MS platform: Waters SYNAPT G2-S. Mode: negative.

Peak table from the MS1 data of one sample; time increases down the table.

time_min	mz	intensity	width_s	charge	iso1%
9.58	111.009	4.7e2	188	-	-
9.58	449.314	4.2e2	72	-	-
9.58	303.159	3.3e2	37	-	-
9.58	201.114	2.7e2	65	-	-
9.58	216.981	2.5e2	45	-	-
9.58	172.990	2.5e2	65	-	-
9.58	191.995	2.5e2	100	-	-
9.64	321.210	3.2e3	53	-	-
9.64	274.885	2.0e3	60	-	-
9.64	102.957	1.7e3	73	-	-
9.64	216.854	1.5e3	37	-	-
9.64	124.007	1.3e3	72	-	-
9.64	342.873	1.1e3	60	-	-
9.64	206.898	9.0e2	69	-	-
9.64	409.245	8.3e2	45	-	-
9.64	306.823	7.9e2	65	-	-
9.64	290.859	7.1e2	65	-	-
9.64	588.897	6.3e2	129	-	-
9.64	240.928	5.6e2	110	-	-
9.64	442.807	5.3e2	68	-	-
9.64	578.783	5.1e2	45	-	-
9.64	691.537	4.8e2	49	1	63
9.64	297.151	4.5e2	37	-	-
9.64	509.171	4.5e2	25	-	-
9.64	239.836	4.4e2	48	-	-
9.64	266.994	4.4e2	70	-	-
9.64	263.058	4.1e2	40	-	-
9.64	206.988	4.0e2	52	-	-
9.64	409.095	3.6e2	37	-	-
9.64	730.731	3.5e2	52	-	-
9.64	740.847	3.5e2	114	-	-
9.64	151.001	3.4e2	37	-	-
9.64	173.986	2.9e2	40	-	-
9.64	348.818	2.3e2	53	-	-
9.72	353.163	1.9e3	17	-	-
9.72	410.860	7.4e2	49	-	-
9.72	390.881	7.2e2	65	-	-
9.72	526.855	6.5e2	117	-	-
9.72	678.805	6.3e2	28	-	-
9.72	244.976	5.8e2	133	-	-
9.72	184.916	4.3e2	102	-	-
9.72	264.856	3.8e2	69	-	-
9.72	526.768	3.1e2	40	-	-
9.72	392.230	2.8e2	77	-	-
9.72	361.000	2.8e2	57	-	-
9.72	167.034	2.3e2	25	-	-
9.72	174.887	2.2e2	28	-	-
9.78	218.988	3.1e2	60	-	-
9.78	423.169	2.7e2	33	-	-
9.83	222.840	1.0e3	57	-	-
9.83	322.213	6.6e2	53	-	-
9.83	177.903	4.9e2	119	-	-
9.83	157.036	4.5e2	74	-	-
9.83	562.809	4.4e2	122	-	-
9.83	223.841	3.8e2	37	-	-
9.83	680.800	3.5e2	80	-	-
9.83	233.156	3.5e2	52	-	-
9.83	275.885	2.9e2	65	-	-
9.83	484.791	2.4e2	40	-	-
9.83	578.870	2.3e2	37	-	-
9.83	712.754	2.2e2	28	-	-
9.91	238.836	1.9e3	45	-	-
9.91	358.848	7.7e2	42	-	-
9.91	494.822	6.3e2	57	-	-
9.91	510.794	5.9e2	33	-	-
9.91	374.820	5.6e2	40	-	-
9.91	324.891	4.4e2	44	-	-
9.91	814.692	4.3e2	56	-	-
9.91	442.894	3.9e2	153	-	-
9.91	254.809	3.6e2	44	-	-
9.91	332.846	3.5e2	32	-	-
9.91	198.865	3.4e2	65	-	-
9.91	782.742	3.2e2	20	-	-
9.91	246.040	2.9e2	65	-	-
9.91	334.920	2.8e2	25	-	-
9.91	129.928	2.2e2	20	-	-
9.97	144.923	3.3e3	100	-	-
9.97	200.859	1.9e3	73	1	19
9.97	238.932	1.5e3	109	-	-
9.97	128.928	1.4e3	118	-	-
9.97	306.919	1.3e3	118	-	-
9.97	542.829	7.8e2	33	-	-
9.97	358.846	6.7e2	110	-	-
9.97	272.883	6.2e2	62	-	-
9.97	672.859	5.3e2	128	-	-
9.97	142.928	3.9e2	28	-	-
9.97	848.721	3.7e2	33	-	-
9.97	234.971	3.7e2	57	-	-
9.97	225.025	3.6e2	113	-	-
9.97	544.828	3.2e2	32	-	-
9.97	307.823	3.1e2	37	-	-
9.97	528.852	3.0e2	44	-	-
9.97	758.820	3.0e2	28	-	-
9.97	246.992	3.0e2	85	-	-
9.97	128.035	2.6e2	122	-	-
9.97	284.842	2.2e2	56	-	-
10.05	374.907	7.6e2	65	-	-
10.05	458.867	6.7e2	57	-	-
10.05	426.832	6.4e2	60	-	-
10.05	610.817	5.9e2	128	-	-
10.05	236.961	5.1e2	73	-	-
10.05	308.917	4.6e2	100	-	-
10.05	714.755	4.6e2	57	-	-
10.05	630.798	3.9e2	52	-	-
10.05	113.989	3.9e2	100	-	-
10.05	722.781	3.7e2	100	-	-
10.05	312.836	3.5e2	45	-	-
10.05	696.774	3.3e2	81	-	-
10.05	234.984	3.3e2	72	-	-
10.05	662.743	3.0e2	80	-	-
10.05	656.886	2.8e2	40	-	-
10.05	238.814	2.7e2	28	-	-
10.05	814.773	2.6e2	73	-	-
10.05	444.891	2.4e2	40	-	-
10.05	352.947	2.4e2	44	-	-
10.11	452.923	1.5e3	121	-	-
10.11	101.934	1.3e3	125	-	-
10.11	697.365	1.1e3	35	-	-
10.11	141.924	7.0e2	101	-	-
10.11	145.923	5.5e2	52	-	-
10.11	406.856	4.0e2	37	-	-
10.11	638.817	2.4e2	37	-	-
10.11	353.218	1.5e2	20	-	-
10.19	178.051	1.2e3	138	-	-
10.19	322.893	8.0e2	81	-	-
10.19	670.770	3.5e2	35	-	-
10.19	250.964	3.4e2	117	-	-
10.19	376.904	3.2e2	61	-	-
10.19	374.811	3.0e2	40	-	-
10.19	250.145	2.7e2	45	-	-
10.19	297.154	2.4e2	20	-	-
10.19	470.893	2.3e2	32	-	-
10.19	516.807	2.1e2	45	-	-
10.25	425.259	1.3e3	45	1	18
10.25	337.206	2.9e2	40	-	-
10.25	312.838	2.7e2	35	-	-
10.25	376.947	2.6e2	60	-	-
10.25	200.831	2.3e2	28	-	-
10.25	606.874	2.2e2	48	-	-
10.25	129.019	1.9e2	32	-	-
10.25	541.167	1.6e2	16	-	-
10.31	233.972	1.3e3	93	-	-
10.31	756.820	7.0e2	93	-	-
10.31	652.794	6.5e2	36	-	-
10.31	212.911	5.8e2	93	-	-
10.31	254.905	5.4e2	100	-	-
10.31	746.790	4.1e2	96	-	-
10.31	166.996	3.1e2	56	-	-
10.31	167.034	3.1e2	76	-	-
10.31	184.864	2.8e2	40	-	-
10.31	237.944	2.8e2	84	-	-
10.31	392.878	2.8e2	121	-	-
10.31	216.981	2.4e2	91	-	-
10.31	454.922	2.3e2	33	-	-
10.31	181.013	1.6e2	36	-	-
10.39	451.201	2.3e3	130	-	-
10.39	594.843	6.3e2	65	-	-
10.39	102.932	5.4e2	56	-	-
10.39	145.926	5.4e2	28	-	-
10.39	220.955	5.1e2	96	-	-
10.39	736.754	4.5e2	101	-	-
10.39	654.787	3.5e2	28	-	-
10.39	612.816	3.5e2	65	-	-
10.39	546.835	2.8e2	36	-	-
10.39	328.904	2.5e2	36	-	-
10.39	350.894	2.2e2	64	-	-
10.39	296.964	1.8e2	61	-	-
10.39	448.836	1.5e2	28	-	-
10.44	170.943	6.9e2	100	-	-
10.44	166.955	3.3e2	88	-	-
10.44	690.825	3.2e2	28	-	-
10.44	101.941	2.9e2	102	-	-
10.44	196.099	2.7e2	45	-	-
10.52	224.999	2.7e2	124	-	-
10.52	280.897	2.4e2	25	-	-
10.52	808.831	2.3e2	48	-	-
10.52	201.990	1.6e2	25	-	-
10.58	824.546	1.0e3	20	1	36
10.58	520.910	8.6e2	93	-	-
10.58	452.204	7.1e2	122	-	-
10.58	694.778	6.5e2	45	-	-
10.58	470.897	4.4e2	28	-	-
10.58	830.752	4.2e2	20	-	-
10.58	385.940	3.3e2	48	-	-
10.58	788.757	3.2e2	25	-	-
10.58	712.758	2.1e2	36	-	-
10.66	180.973	3.5e3	109	-	-
10.66	620.846	1.4e3	93	-	-
10.66	688.833	8.6e2	105	-	-
10.66	473.183	8.0e2	93	-	-
10.66	678.808	6.2e2	28	-	-
10.66	804.742	5.0e2	68	-	-
10.66	846.725	4.1e2	52	-	-
10.66	736.744	3.9e2	40	-	-
10.66	824.807	3.9e2	85	-	-
10.66	510.884	3.5e2	68	-	-
10.66	538.883	3.1e2	49	-	-
10.66	774.790	3.0e2	71	-	-
10.66	764.765	2.7e2	51	-	-
10.66	528.852	2.7e2	76	-	-
10.72	400.910	2.3e3	105	-	-
10.72	536.884	1.6e3	93	-	-
10.72	353.201	8.6e2	73	1	33
10.72	228.982	3.4e2	40	-	-
10.72	758.817	2.5e2	51	-	-
10.72	249.967	2.5e2	25	-	-
10.72	185.006	1.7e2	28	-	-
10.77	490.816	4.5e2	48	-	-
10.77	638.820	3.7e2	36	-	-
10.77	187.097	3.4e2	104	-	-
10.77	184.098	3.3e2	33	-	-
10.77	476.839	2.7e2	85	-	-
10.77	806.740	2.7e2	91	-	-
10.77	360.973	2.7e2	80	-	-
10.77	832.753	2.7e2	48	-	-
10.77	706.811	2.6e2	32	-	-
10.77	296.891	2.5e2	36	-	-
10.77	842.782	2.4e2	71	-	-
10.77	690.833	2.0e2	48	-	-
10.77	478.846	1.8e2	56	-	-
10.77	637.820	1.6e2	28	-	-
10.85	265.109	6.4e2	60	-	-
10.85	387.117	3.5e2	68	-	-
10.85	489.157	3.2e2	51	-	-
10.85	311.202	3.0e2	28	-	-
10.85	280.989	2.6e2	28	-	-
10.85	364.874	1.9e2	40	-	-
10.85	337.206	1.5e2	28	-	-
10.91	772.791	1.1e3	48	-	-
10.91	432.856	8.4e2	48	-	-
10.91	720.781	7.9e2	56	-	-
10.91	770.514	5.6e2	28	-	-
10.91	762.764	4.8e2	32	-	-
10.91	554.857	4.5e2	43	-	-
10.91	349.002	3.3e2	56	-	-
10.91	644.763	2.7e2	36	-	-
10.91	296.872	2.6e2	81	-	-
10.91	129.929	2.4e2	89	-	-
10.91	290.970	2.2e2	28	-	-
10.91	730.821	1.9e2	28	-	-
10.91	805.744	1.8e2	40	-	-
10.91	181.001	1.7e2	32	-	-
10.99	826.561	2.5e3	16	-	-
10.99	833.564	2.2e3	13	-	-
10.99	280.909	4.6e2	93	-	-
10.99	262.978	3.6e2	28	-	-
10.99	814.784	2.8e2	28	-	-
10.99	172.958	2.7e2	68	-	-
10.99	596.842	2.0e2	40	-	-
10.99	453.150	2.0e2	25	-	-
11.05	416.883	1.5e3	93	-	-
11.05	568.831	1.1e3	93	-	-
11.05	196.947	5.8e2	43	-	-
11.05	766.538	4.2e2	15	-	-
11.05	309.176	2.9e2	36	-	-
11.05	297.153	2.5e2	36	-	-
11.05	129.976	2.1e2	56	-	-
11.13	332.922	2.5e3	93	1	11
11.13	384.935	2.5e3	109	-	-
11.13	468.897	2.1e3	93	1	8
11.13	484.871	1.8e3	53	1	14
11.13	552.858	1.7e3	89	-	-
11.13	822.565	1.0e3	15	-	-
11.13	636.818	1.0e3	89	-	-
11.13	584.802	5.9e2	36	-	-
11.13	626.790	5.4e2	56	-	-
11.13	265.875	2.9e2	36	-	-
11.13	181.976	2.5e2	43	-	-
11.13	172.990	2.2e2	20	-	-
11.13	144.066	1.9e2	44	-	-
11.13	773.795	1.8e2	32	-	-
11.13	139.002	1.7e2	72	-	-
11.13	754.732	1.6e2	23	-	-
11.13	689.836	1.4e2	28	-	-
11.18	604.871	1.2e3	93	-	-
11.18	704.806	1.0e3	48	-	-
11.18	128.960	5.1e2	48	-	-
11.18	196.098	2.0e2	51	-	-
11.18	272.882	1.9e2	28	-	-
11.18	814.694	1.7e2	20	-	-
11.24	800.557	4.1e2	28	-	-
11.24	145.051	1.6e2	36	-	-
11.32	385.163	2.1e3	43	1	22
11.32	248.105	6.1e2	40	-	-
11.32	205.087	4.8e2	20	-	-
11.32	469.284	3.3e2	43	-	-
11.32	485.088	2.9e2	33	-	-
11.32	168.989	2.2e2	28	-	-
11.38	657.341	2.5e3	25	1	48
11.38	802.575	1.1e3	25	-	-
11.38	839.592	1.0e3	23	-	-
11.38	828.561	4.8e2	48	-	-
11.38	220.111	4.1e2	28	-	-
11.38	249.112	2.7e2	28	-	-
11.38	134.061	2.5e2	184	-	-
11.38	237.036	1.9e2	21	-	-
11.38	381.229	1.6e2	20	-	-
11.46	491.360	1.7e3	64	1	36
11.46	283.111	5.5e2	76	-	-
11.46	180.924	4.0e2	51	-	-
11.46	233.154	3.7e2	104	-	-
11.46	233.083	3.6e2	53	-	-
11.46	158.082	3.4e2	56	-	-
11.46	197.043	2.5e2	88	-	-
11.46	183.006	1.6e2	21	-	-
11.51	489.215	1.2e3	40	1	27
11.51	377.245	3.2e2	28	-	-
11.51	224.913	2.6e2	59	-	-
11.51	129.018	2.5e2	40	-	-
11.51	237.114	2.2e2	33	-	-
11.51	288.993	1.5e2	35	-	-
11.59	772.528	6.3e2	28	1	62
11.59	409.312	5.4e2	121	-	-
11.59	505.191	3.2e2	20	-	-
11.65	124.008	5.1e2	20	-	-
11.65	752.725	2.4e2	68	-	-
11.65	246.992	2.1e2	31	-	-
11.65	147.066	1.6e2	28	-	-
11.71	673.325	4.1e2	56	-	-
11.71	262.980	2.4e2	36	-	-
11.71	268.974	2.1e2	44	-	-
11.71	690.837	2.1e2	20	-	-
11.71	171.948	1.9e2	28	-	-
11.71	521.138	1.7e2	44	-	-
11.71	578.872	1.3e2	20	-	-
11.79	397.227	5.0e2	48	1	29
11.79	307.195	4.3e2	68	-	-
11.79	255.233	3.3e2	68	-	-
11.79	225.024	2.7e2	40	-	-
11.79	132.901	2.7e2	31	-	-
11.79	254.959	2.5e2	64	-	-
11.79	135.045	2.3e2	40	-	-
11.79	674.854	2.3e2	68	-	-
11.79	349.006	2.2e2	41	-	-
11.79	142.925	2.0e2	41	-	-
11.84	812.580	6.0e2	16	1	82
11.84	295.173	4.5e2	31	-	-
11.84	195.052	3.4e2	84	-	-
11.84	333.006	2.6e2	36	-	-
11.84	197.992	2.5e2	25	-	-
11.84	253.052	1.8e2	60	-	-
11.84	546.320	1.3e2	33	-	-
11.92	677.434	6.1e2	99	-	-
11.92	772.534	3.9e2	16	-	-
11.92	680.802	3.4e2	40	-	-
11.92	448.829	3.0e2	33	-	-
11.92	662.834	2.0e2	44	-	-
11.98	391.226	1.3e3	104	-	-
11.98	137.024	3.0e2	177	-	-
11.98	129.055	2.9e2	73	-	-
11.98	369.175	2.8e2	33	-	-
11.98	838.690	2.3e2	28	-	-
11.98	296.889	2.0e2	33	-	-
11.98	769.508	1.8e2	48	-	-
11.98	459.214	1.7e2	48	-	-
11.98	431.191	1.3e2	36	-	-
12.06	584.800	6.2e2	44	-	-
12.06	236.960	4.9e2	28	-	-
12.06	401.912	3.0e2	36	-	-
12.06	282.905	2.3e2	25	-	-
12.06	204.982	2.1e2	25	-	-
12.06	234.983	1.9e2	53	-	-
12.12	736.750	6.2e2	51	-	-
12.12	256.903	2.8e2	84	-	-
12.12	678.437	2.8e2	132	-	-
12.12	385.938	2.6e2	44	-	-
12.12	387.113	2.6e2	28	-	-
12.12	252.979	1.3e2	48	-	-
12.18	149.995	3.0e2	76	-	-
12.18	237.945	2.7e2	56	-	-
12.18	246.039	2.5e2	84	-	-
12.18	442.889	2.0e2	33	-	-
12.18	492.811	1.7e2	20	-	-
12.25	805.622	4.3e2	28	-	-
12.25	278.971	2.3e2	36	-	-
12.31	361.166	3.6e2	76	-	-
12.31	213.038	3.4e2	84	-	-
12.31	271.063	3.3e2	104	-	-
12.31	323.191	2.9e2	49	-	-
12.31	129.976	2.8e2	48	-	-
12.31	258.993	2.1e2	61	-	-
12.39	395.247	5.3e2	41	-	-
12.39	250.965	3.4e2	56	-	-
12.39	327.181	3.3e2	56	-	-
12.39	596.841	2.7e2	69	-	-
12.45	101.934	7.7e2	69	-	-
12.45	804.583	3.9e2	41	-	-
12.45	172.098	3.6e2	56	-	-
12.45	197.043	2.9e2	81	-	-
12.45	365.164	2.6e2	36	-	-
12.45	692.540	2.3e2	80	-	-
12.45	655.420	2.2e2	64	-	-
12.45	206.899	2.2e2	25	-	-
12.45	664.826	2.1e2	48	-	-
12.45	842.709	1.8e2	23	-	-
12.45	473.178	1.5e2	61	-	-
12.53	157.012	1.3e3	65	-	-
12.53	458.866	8.0e2	77	-	-
12.53	545.315	4.0e2	112	-	-
12.53	393.172	3.7e2	89	-	-
